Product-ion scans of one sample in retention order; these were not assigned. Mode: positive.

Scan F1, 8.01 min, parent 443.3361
399.238/7  443.336/100

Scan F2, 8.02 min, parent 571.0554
570.053/15  570.385/10  570.720/100  571.054/79  571.388/41

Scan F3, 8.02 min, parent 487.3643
190.902/4  485.342/6  485.387/8  487.362/100

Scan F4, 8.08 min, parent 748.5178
157.125/8  748.515/100

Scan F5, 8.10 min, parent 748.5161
99.084/4  157.129/12  177.122/4  371.238/4  748.518/100

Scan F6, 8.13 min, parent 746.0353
157.127/100

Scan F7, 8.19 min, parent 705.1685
117.097/69  186.130/39  223.069/79  285.012/35  299.063/58  355.072/100  356.076/66  359.032/48  371.099/42  447.288/35

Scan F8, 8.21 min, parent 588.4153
117.096/70  190.908/69  233.177/100  531.398/64

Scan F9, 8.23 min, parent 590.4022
233.177/2  587.554/14  588.391/4  588.552/10  588.880/3  590.404/100

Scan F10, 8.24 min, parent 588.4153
558.025/100

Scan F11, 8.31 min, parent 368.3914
128.147/3  130.163/16  256.267/6  312.328/22  313.332/4  368.393/100

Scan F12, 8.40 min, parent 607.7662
117.096/40  233.178/35  604.413/46  605.427/100

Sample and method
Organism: Staphylococcus aureus
Acquired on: maXis
Preparation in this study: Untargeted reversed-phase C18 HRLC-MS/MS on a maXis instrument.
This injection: method: RP-C18 untargeted HRLC-MS/MS, maXis; medium: CA-MHB
Dataset: UCSD U01 iARM Set01 COM01 CA-MHB Metabolomics Untargeted RP-C18
Keywords: UCSD U01
MassIVE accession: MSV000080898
